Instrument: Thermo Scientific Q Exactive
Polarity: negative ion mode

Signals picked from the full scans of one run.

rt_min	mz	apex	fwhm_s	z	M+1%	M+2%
3.45	75.008	6.8e5	31	1	3	-
3.46	158.124	7.3e5	7	1	11	-
3.48	155.061	6.2e5	29	1	4	-
3.51	158.125	6.2e5	7	-	-	-
3.58	158.061	5.6e7	28	1	11	-
3.58	144.045	1.4e7	27	1	10	-
3.58	130.066	1.4e6	27	-	-	-
3.60	129.055	2.7e6	20	-	-	-
3.62	158.124	7.4e5	8	1	11	-
3.66	157.998	7.5e5	10	1	10	-
3.68	283.264	4.3e6	18	1	20	2
3.69	157.998	5.4e5	5	-	-	-
3.85	255.233	9.0e6	19	1	17	1
4.07	227.201	1.1e6	17	1	15	-
4.07	213.051	6.4e5	25	1	8	-
4.07	249.051	5.6e5	20	1	13	-
4.14	162.056	8.1e5	13	1	10	-
4.17	94.980	8.3e6	79	-	-	-
4.17	119.017	2.7e6	81	-	-	-
4.17	199.170	1.7e6	12	1	12	-
4.17	76.970	9.8e5	81	-	-	-
4.19	101.024	2.7e6	16	1	4	-
4.19	155.002	2.6e6	96	-	-	-
4.19	160.040	2.1e6	16	1	9	-
4.22	293.176	4.9e6	33	1	18	1
4.22	163.076	1.0e6	7	1	9	-
4.22	115.040	7.4e5	14	1	5	7
4.22	89.024	6.5e5	17	-	-	-
4.22	159.056	6.3e5	17	1	9	-
4.22	186.103	5.8e5	225	-	-	-
4.22	269.212	5.4e5	7	1	13	-
4.24	169.098	3.1e6	7	1	10	8
4.24	142.087	2.3e6	7	1	8	-
4.24	171.139	1.7e6	7	1	10	-
4.24	217.062	9.3e5	7	-	-	-
4.24	149.060	6.9e5	7	-	-	-
4.24	333.091	4.9e5	6	-	-	-
4.26	190.051	1.3e7	6	1	12	2
4.26	174.056	1.3e7	6	1	10	-
4.26	121.029	7.9e6	9	1	8	-
4.26	157.123	7.1e6	6	1	9	-
4.26	218.046	6.2e6	6	1	12	-
4.26	130.066	3.5e6	6	1	2	-
4.26	143.107	2.7e6	7	1	9	-
4.26	135.045	2.3e6	9	1	8	-
4.26	146.061	1.9e6	6	1	7	-
4.26	87.009	9.2e5	9	-	-	-
4.26	148.040	8.1e5	26	1	9	-
4.26	83.025	7.3e5	81	-	-	-
4.26	254.022	6.8e5	6	-	-	-
4.26	136.040	6.3e5	9	-	-	-
4.26	229.044	5.8e5	4	-	-	-
4.26	93.034	4.8e5	7	-	-	-
4.29	766.539	3.2e6	4	1	44	10
4.29	172.040	3.1e6	7	1	9	-
4.29	129.092	1.1e6	6	1	6	-
4.29	171.056	1.0e6	22	1	10	-
4.29	762.507	8.7e5	6	1	52	-
4.29	116.050	7.8e5	6	1	7	-
4.29	790.539	7.5e5	6	1	50	-
4.29	738.507	7.5e5	6	1	43	-
4.29	313.094	6.4e5	4	1	14	-
4.29	146.024	6.4e5	14	1	8	-
4.29	345.087	5.1e5	9	1	11	-
4.29	188.035	5.1e5	6	-	-	-
4.31	241.073	9.8e6	6	1	13	-
4.31	95.025	9.1e6	6	1	5	-
4.31	182.046	3.0e6	6	-	-	-
4.31	152.035	2.7e6	6	1	7	-
4.31	219.077	2.0e6	6	1	9	-
4.31	145.040	1.4e6	7	1	8	-
4.31	115.076	1.3e6	9	1	6	-
4.31	164.035	1.3e6	6	-	-	-
4.31	101.061	8.6e5	29	-	-	-
4.31	184.061	6.5e5	6	-	-	-
4.31	265.075	6.5e5	7	1	9	-
4.31	247.120	5.2e5	6	-	-	-
4.34	114.936	2.2e6	114	1	2	46
4.56	121.040	3.4e6	7	1	6	-
4.58	172.088	6.6e5	47	1	11	-
4.58	216.078	6.6e5	49	1	12	-
4.65	154.947	4.9e5	56	-	-	-
4.68	172.958	9.7e5	54	-	-	-
4.68	73.029	8.4e5	159	-	-	-
4.70	135.045	5.6e5	13	-	-	-
4.97	179.038	5.1e5	111	-	-	-
5.02	135.045	6.3e5	28	-	-	-
5.22	158.046	7.9e5	15	1	6	-
5.22	141.017	5.4e5	90	1	5	-
5.29	135.045	6.5e5	66	-	-	-
5.32	208.934	8.9e5	21	-	-	-
5.37	345.087	7.0e5	49	-	-	-
5.51	134.894	6.5e5	21	-	-	-
5.51	330.919	4.7e5	21	1	23	41
5.64	125.900	8.6e5	17	-	-	-
5.84	125.900	1.1e6	9	-	-	-
6.04	125.900	1.2e6	25	-	-	-
6.60	168.066	2.2e7	36	1	9	1
6.60	150.056	6.7e6	36	1	8	-
6.60	138.056	1.1e6	36	1	7	-
6.60	122.061	7.4e5	36	1	8	-
6.60	125.946	5.1e5	39	-	-	-
6.63	204.043	5.2e6	36	1	8	33
6.63	166.051	1.6e6	42	1	8	-
6.63	126.905	6.3e5	9	-	-	-
6.65	293.176	2.6e6	40	1	18	-
6.72	329.152	6.9e5	40	1	16	32
6.72	243.081	5.3e5	70	-	-	-
6.77	154.062	5.3e5	49	-	-	-
6.82	183.060	1.1e6	49	-	-	-
6.82	125.946	5.8e5	10	-	-	-
6.82	126.905	5.5e5	11	-	-	-
6.84	118.041	9.0e5	47	-	-	-
6.84	136.051	8.3e5	49	-	-	-
6.84	90.019	5.6e5	49	-	-	-
6.91	126.905	5.0e5	13	-	-	-
7.10	165.078	5.3e5	14	1	9	-
7.10	885.548	5.0e5	7	1	50	-
7.15	123.902	3.4e6	74	-	-	-
7.15	201.055	8.9e5	14	1	9	35
7.15	345.087	7.3e5	7	1	12	-
7.15	127.897	5.0e5	80	-	-	-
7.18	132.868	1.3e6	30	-	-	-
7.18	134.865	7.3e5	33	-	-	-
7.27	172.098	4.8e5	9	-	-	-
7.41	498.990	5.8e5	29	-	-	-
7.44	197.973	3.8e6	33	-	-	-
7.44	515.992	4.9e5	30	-	-	-
7.46	72.943	4.7e6	33	-	-	-
7.46	108.920	1.0e6	32	-	-	-
7.46	490.489	5.3e5	30	-	-	-
7.49	301.982	1.9e6	32	-	-	-
7.49	248.979	1.7e6	32	-	-	-
7.49	125.946	1.6e6	32	-	-	-
7.49	328.484	1.6e6	32	-	-	-
7.49	303.980	1.5e6	32	-	-	-
7.49	462.989	1.2e6	32	-	-	-
7.49	331.480	9.3e5	32	-	-	-
7.49	409.986	9.2e5	30	1	42	-
7.49	357.981	8.9e5	30	-	-	-
7.49	74.940	8.7e5	32	-	-	-
7.49	464.986	7.9e5	32	1	29	-
7.49	407.989	6.3e5	29	-	-	-
7.49	382.486	6.1e5	29	-	-	-
7.49	463.987	6.0e5	30	-	-	-
7.49	498.324	5.7e5	29	-	-	-
7.49	489.491	5.4e5	29	-	-	-
7.49	461.991	5.2e5	32	-	-	-
7.51	140.976	9.0e6	33	-	-	-
7.51	142.973	8.9e6	33	-	-	-
7.51	70.946	6.1e6	33	-	-	-
7.51	193.979	6.1e6	33	-	-	-
7.51	330.481	1.5e6	32	-	-	-
7.51	354.986	1.5e6	32	-	-	-
7.51	355.984	1.5e6	32	-	-	-
7.51	460.992	7.1e5	32	-	-	-
7.51	353.987	5.7e5	32	-	-	-
7.51	499.656	5.6e5	30	1	10	30
7.51	497.659	5.0e5	29	-	-	-
7.53	195.976	7.7e6	34	-	-	-
7.53	144.970	2.9e6	33	-	-	-
7.53	123.949	1.7e6	30	-	-	-
7.53	327.486	8.7e5	32	-	-	-
7.53	199.970	8.5e5	33	-	-	-
7.53	358.980	6.4e5	32	-	-	-
7.56	87.972	5.3e6	32	-	-	-
7.56	89.969	3.6e6	32	-	-	-
7.56	329.483	1.9e6	32	-	-	-
7.56	356.983	1.7e6	32	-	-	-
7.56	250.976	1.1e6	32	-	-	-
7.56	106.923	1.0e6	32	-	-	-
7.56	246.982	1.0e6	33	-	-	-
7.56	299.985	9.1e5	32	-	-	-
7.56	383.484	6.7e5	30	-	-	-
7.56	91.967	6.6e5	32	-	-	-
7.56	127.943	5.9e5	32	-	-	-
7.56	305.977	5.8e5	32	-	-	-
7.56	408.988	5.5e5	29	-	-	-
7.56	411.983	5.2e5	30	-	-	-
7.56	332.478	4.7e5	32	-	-	-
7.63	101.024	1.1e6	9	1	4	-
7.63	103.040	6.8e5	9	-	-	-
7.70	94.925	9.9e5	59	-	-	-
7.70	73.029	9.6e5	106	1	4	-
7.73	279.038	1.7e6	7	1	9	31
7.73	92.928	1.4e6	59	-	-	-
7.73	330.919	5.2e5	19	1	22	39
7.75	134.894	2.6e6	90	-	-	-
7.75	190.037	9.7e5	32	1	7	-
7.75	136.051	8.9e5	22	-	-	-
7.75	136.891	8.1e5	91	-	-	-
7.75	173.004	5.2e5	42	-	-	-
7.75	195.088	5.0e5	9	-	-	-
7.75	150.056	4.6e5	16	1	9	-
7.77	219.037	1.2e7	20	-	-	-
7.77	221.034	4.2e6	20	-	-	-
7.77	234.048	2.4e6	14	-	-	-
7.77	118.041	1.1e6	29	-	-	-
7.77	218.034	1.0e6	20	-	-	-
7.77	205.049	8.6e5	45	-	-	-
7.77	236.045	7.7e5	14	-	-	-
7.77	90.019	6.2e5	27	-	-	-
7.77	155.911	5.0e5	10	1	14	87
7.80	125.899	3.9e6	82	-	-	-
7.80	183.060	1.2e6	27	-	-	-
7.80	182.930	1.0e6	13	1	11	44
7.80	243.081	5.1e5	29	-	-	-
7.85	114.936	3.3e6	73	1	2	47
7.85	126.905	2.0e6	81	-	-	-
7.85	168.066	1.7e6	19	1	8	-
7.85	154.062	5.5e5	27	-	-	-
7.85	157.123	4.9e5	330	-	-	-
7.87	209.949	9.3e5	14	1	13	15
7.89	134.047	1.2e6	153	-	-	-
7.92	142.051	1.5e6	13	1	7	-
7.92	169.834	9.3e5	23	-	-	-
7.92	167.836	8.5e5	25	-	-	-
7.92	98.061	6.2e5	13	-	-	-
8.01	208.934	9.7e5	49	-	-	-
8.04	246.056	8.0e5	48	-	-	-
8.11	157.036	4.7e5	10	-	-	-
8.26	205.098	1.4e6	10	1	12	-
8.67	171.114	2.5e6	9	1	8	-
8.70	89.024	3.6e6	43	1	3	-
8.70	144.103	5.3e5	15	1	8	-
8.72	103.040	9.7e6	12	1	4	1
8.84	119.947	4.8e5	79	-	-	-
8.94	171.114	1.4e6	11	1	8	-
8.99	201.025	6.2e5	35	-	-	-
9.01	203.082	2.5e7	13	1	12	1
9.01	116.050	7.8e5	13	1	8	-
9.04	261.041	7.1e5	13	1	12	29
9.06	368.161	4.8e5	10	1	25	-
9.08	164.071	2.3e8	17	1	10	-
9.08	147.045	9.3e6	17	1	9	-
9.08	246.074	1.5e6	23	-	-	-
9.08	260.059	1.1e6	14	1	9	4
9.08	351.132	8.8e5	14	1	21	-
9.08	116.928	8.4e5	42	-	-	-
9.08	329.150	8.3e5	11	1	19	-
9.08	165.069	7.9e5	18	1	9	12
9.11	123.902	7.6e6	101	-	-	-
9.11	222.030	6.8e5	17	1	12	29
9.11	214.833	4.9e5	17	-	-	-
9.13	114.936	2.5e6	30	-	-	-
9.13	126.905	1.7e6	8	-	-	-
9.18	164.138	3.1e6	17	1	10	-
9.18	127.897	1.1e6	35	-	-	-
9.22	125.900	3.2e6	21	-	-	-
9.29	164.005	1.1e6	9	-	-	-
9.34	254.080	4.5e6	21	1	9	34
9.34	218.207	6.8e5	7	-	-	-
9.34	322.077	5.5e5	22	1	9	-
9.34	276.062	5.4e5	10	-	-	-
9.36	281.099	7.4e6	21	1	9	1
9.36	437.213	6.3e6	8	1	17	2
9.36	146.082	8.5e5	17	1	8	-
9.51	116.928	6.5e5	23	-	-	-
9.53	255.233	5.4e5	134	1	20	-
9.55	218.103	8.6e7	22	1	10	1
9.55	212.090	2.8e6	20	1	9	-
9.55	226.075	1.9e6	17	1	7	3
9.55	131.084	1.7e6	15	1	8	-
9.55	261.181	1.4e6	11	1	16	-
9.55	357.109	1.0e6	15	1	17	-
9.55	88.040	7.1e5	18	-	-	-
9.57	130.087	4.9e8	15	1	7	-
9.57	283.164	1.6e6	12	1	17	-
9.57	359.150	5.2e5	14	1	12	-
9.60	293.176	1.9e6	24	1	17	-
9.60	114.936	1.3e6	6	-	-	-
9.62	119.017	2.5e6	57	-	-	-
9.62	288.076	1.2e6	22	1	11	-
9.62	214.833	7.5e5	18	-	-	-
9.62	223.798	6.4e5	15	-	-	-
9.62	116.928	6.3e5	39	-	-	-
9.64	190.037	4.1e6	50	-	-	-
9.64	94.980	2.3e6	59	-	-	-
9.64	212.834	8.8e5	18	-	-	-
9.64	221.800	7.2e5	17	-	-	-
9.67	126.905	1.2e6	7	-	-	-
9.71	130.040	4.0e6	21	1	7	-
9.78	114.936	1.4e6	11	-	-	-
9.78	127.897	7.5e5	34	-	-	-
9.86	125.900	3.4e6	14	-	-	-
9.86	160.061	1.1e6	14	1	6	-
9.93	172.957	6.0e5	46	-	-	-
9.95	126.905	1.7e6	20	-	-	-
9.97	105.989	4.8e5	143	-	-	-
10.00	121.029	2.5e6	425	1	8	-
10.00	179.038	1.1e6	42	1	6	3
10.02	300.167	5.0e5	14	-	-	-
10.04	250.111	1.3e6	15	-	-	-
10.07	130.040	7.7e6	6	1	7	-
10.07	268.122	3.6e6	15	1	9	3
10.09	169.098	1.9e6	11	1	8	-
10.11	130.087	5.2e8	15	1	7	-
10.11	226.075	3.5e6	14	1	6	3
10.11	132.867	2.0e6	53	-	-	-
10.11	261.182	1.8e6	11	1	12	-
10.11	131.084	1.7e6	14	1	7	-
10.11	134.864	1.3e6	19	-	-	-
10.11	359.150	7.7e5	14	1	21	-
10.11	136.863	6.2e5	27	-	-	-
10.11	219.020	5.4e5	12	-	-	-
10.11	272.099	5.2e5	18	1	15	-
10.14	212.090	2.5e6	18	-	-	-
10.14	288.076	1.7e6	18	1	9	-
10.14	283.164	1.3e6	14	1	14	-
10.14	134.866	8.3e5	21	-	-	-
10.16	130.134	7.3e6	6	1	6	-
10.18	126.905	1.4e6	7	-	-	-
10.18	147.946	6.2e5	96	-	-	-
10.18	146.908	4.9e5	69	-	-	-
10.21	130.040	4.2e6	6	-	-	-
10.21	179.038	9.1e5	22	-	-	-
10.25	126.905	1.3e6	6	-	-	-
10.25	119.947	4.9e5	103	-	-	-
10.28	114.936	1.5e6	22	-	-	-
10.39	148.043	2.0e7	21	1	5	5
10.42	230.046	5.0e5	36	1	9	-
10.49	125.900	3.3e6	51	-	-	-
10.61	134.894	5.8e5	36	-	-	-
11.05	105.989	5.1e5	113	-	-	-
11.17	180.066	3.4e7	17	1	10	1
11.17	146.966	3.3e6	26	-	-	-
11.17	114.936	8.9e5	13	-	-	-
11.17	163.040	4.6e5	17	1	10	-
11.19	262.069	8.5e5	29	1	11	-
11.19	383.122	6.1e5	12	1	17	-
11.19	338.056	5.3e5	22	1	13	-
11.24	125.900	3.1e6	19	-	-	-
11.36	141.017	9.0e6	113	1	4	1
11.38	217.003	1.4e7	43	1	7	1
11.38	201.025	3.5e6	43	1	6	14
11.43	174.992	1.5e6	48	-	-	-
11.43	128.035	4.9e5	21	-	-	-
11.48	298.160	7.0e6	8	1	7	1
11.48	199.969	6.2e6	8	1	3	8
11.48	196.061	4.7e6	8	1	10	1
11.48	361.156	1.8e6	8	1	5	-
11.48	126.905	1.7e6	37	-	-	-
11.48	174.104	7.3e5	8	1	5	-
11.48	297.157	5.9e5	7	-	-	-
11.48	259.057	5.1e5	7	1	11	-
11.50	116.111	2.8e6	17	1	9	-
11.50	116.032	2.2e6	4	-	-	-
11.50	124.007	9.8e5	7	-	-	-
11.50	144.030	4.7e5	10	-	-	-
11.52	357.109	2.9e6	10	1	18	2
11.52	400.111	1.4e6	13	1	13	9
11.55	116.071	2.7e8	11	1	6	-
11.55	125.900	2.5e6	29	-	-	-
11.55	117.068	9.1e5	11	1	5	-
11.55	212.834	4.9e5	14	-	-	-
11.57	94.980	1.9e6	30	-	-	-
11.57	134.894	1.7e6	27	-	-	-
11.57	198.074	1.3e6	14	1	8	-
11.57	212.059	6.4e5	13	1	9	-
11.57	136.891	5.7e5	27	-	-	-
11.59	114.936	2.0e6	37	-	-	-
11.59	293.176	1.8e6	21	1	16	-
11.59	316.116	1.4e6	7	1	5	-
11.59	127.897	1.1e6	40	-	-	-
11.59	179.038	6.8e5	36	-	-	-
11.62	116.934	8.6e5	38	-	-	-
11.66	126.905	2.5e6	31	-	-	-
11.66	194.905	8.6e5	27	-	-	-
11.66	208.934	5.1e5	24	-	-	-
11.74	83.025	8.0e5	139	1	4	-
11.78	235.953	6.8e5	19	-	-	-
11.81	172.958	5.2e5	28	-	-	-
11.98	284.144	1.1e6	16	1	5	-
12.02	248.071	1.8e7	34	-	-	-
12.02	247.068	1.5e6	34	-	-	-
12.02	302.155	1.1e6	20	1	6	-
12.02	220.949	6.1e5	15	-	-	-
12.05	221.158	4.9e5	14	-	-	-
12.07	92.063	1.1e6	10	-	-	-
12.07	245.220	9.4e5	10	-	-	-
12.07	89.024	8.3e5	6	-	-	-
12.07	259.076	5.3e5	31	-	-	-
12.09	179.038	5.6e5	11	-	-	-
12.09	185.154	5.6e5	8	-	-	-
12.12	221.053	5.6e7	29	1	0	33
12.12	222.046	1.5e6	29	-	-	-
12.12	73.020	1.2e6	10	-	-	-
12.14	220.049	4.6e6	29	-	-	-
12.14	87.027	9.5e5	8	-	-	-
12.14	89.024	8.0e5	10	1	14	-
12.14	134.047	6.9e5	6	1	10	-
12.16	184.996	3.4e6	13	-	-	-
12.16	117.038	2.4e6	19	-	-	-
12.16	366.150	2.0e6	25	-	-	-
12.16	92.006	1.2e6	13	-	-	-
12.16	244.976	1.1e6	13	-	-	-
12.16	74.003	6.7e5	13	-	-	-
12.16	186.080	5.9e5	22	-	-	-
12.16	118.000	5.1e5	13	-	-	-
12.16	118.081	4.9e5	7	-	-	-
